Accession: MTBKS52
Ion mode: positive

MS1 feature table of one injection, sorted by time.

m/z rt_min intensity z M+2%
102.013 0.08 7.8e0 - -
113.962 0.11 2.5e1 - -
275.885 0.13 9.1e0 - -
132.979 0.13 2.0e0 - -
100.508 0.14 7.1e0 - -
111.953 0.14 2.0e0 - -
186.967 0.14 6.6e1 - -
145.946 0.15 2.4e1 - -
142.980 0.16 1.8e1 - -
163.969 0.16 7.4e0 - -
102.094 0.17 8.1e0 - -
147.947 0.17 4.1e0 - -
107.069 0.17 4.1e0 - -
313.927 0.18 4.1e0 - -
102.020 0.19 1.2e1 - -
130.970 0.19 5.9e1 - -
142.966 0.21 1.5e1 - -
171.154 0.21 5.1e0 - -
111.032 0.23 2.1e1 - -
157.024 0.23 4.6e0 - -
488.777 0.23 2.0e0 - -
100.506 0.25 4.1e0 - -
115.984 0.25 3.0e0 - -
200.978 0.25 3.0e0 - -
110.015 0.27 4.1e0 - -
119.049 0.27 3.0e0 - -
182.982 0.28 2.6e1 - -
154.990 0.28 1.8e1 - -
139.972 0.29 2.0e1 - -
184.986 0.29 1.5e1 - -
139.021 0.30 1.2e1 - -
140.993 0.30 9.1e0 - -
130.969 0.30 7.0e1 - -
187.954 0.30 1.2e1 - -
119.075 0.30 2.0e0 - -
157.998 0.31 1.2e1 - -
129.053 0.31 8.5e0 - -
114.959 0.32 6.1e0 - -
130.021 0.36 7.5e0 - -
140.967 0.36 7.1e0 - -
146.958 0.38 7.1e0 - -
116.972 0.39 3.0e0 - -
304.880 0.43 6.5e0 - -
117.940 0.44 1.9e1 - -
118.961 0.45 7.3e0 - -
139.023 0.47 1.4e1 - -
155.967 0.47 5.1e0 - -
130.973 0.49 7.3e1 - -
186.964 0.51 5.3e1 - -
124.972 0.51 5.1e0 - -
165.050 0.51 3.0e0 - -
140.962 0.52 5.1e0 - -
334.841 0.54 5.1e0 - -
186.960 0.55 5.7e1 - -
145.951 0.56 1.8e1 - -
128.956 0.57 2.0e1 - -
149.956 0.59 2.2e1 - -
101.051 0.59 8.9e0 - -
147.952 0.61 3.0e0 - -
101.045 0.62 9.3e0 - -
106.990 0.62 5.1e0 - -
107.958 0.63 1.0e1 - -
150.955 0.63 2.0e0 - -
100.933 0.63 4.1e0 - -
143.963 0.65 3.2e1 - -
146.172 0.68 1.0e2 - -
525.914 0.70 6.3e1 - -
899.828 0.70 2.9e1 - -
129.042 0.71 6.3e1 - -
643.874 0.72 1.0e2 - -
410.923 0.72 1.0e2 - -
183.966 0.72 9.2e1 - -
110.267 0.72 7.5e1 - -
386.932 0.72 6.6e1 - -
123.047 0.72 5.0e1 - -
115.989 0.72 2.4e1 - -
112.972 0.73 8.6e1 - -
156.021 0.73 7.6e1 - -
124.040 0.73 1.8e1 - -
151.956 0.74 2.9e1 - -
336.957 0.85 4.5e1 - -
176.894 0.87 4.8e1 - -
247.048 0.94 7.6e1 - -
157.016 0.96 3.5e1 - -
860.134 0.96 8.3e1 - -
824.078 0.96 2.4e1 - -
227.023 0.99 8.5e1 - -
799.120 1.00 4.3e1 - -
519.008 1.01 6.6e1 - -
553.052 1.01 6.4e1 - -
489.197 1.05 7.4e1 - -
145.050 1.05 1.8e1 - -
261.045 1.06 5.7e1 - -
174.897 1.07 2.5e1 - -
744.049 1.07 2.0e1 - -
104.113 1.08 5.7e1 - -
899.070 1.08 1.2e1 - -
177.048 1.09 4.9e1 - -
346.052 1.10 2.8e1 - -
115.044 1.11 7.1e0 - -
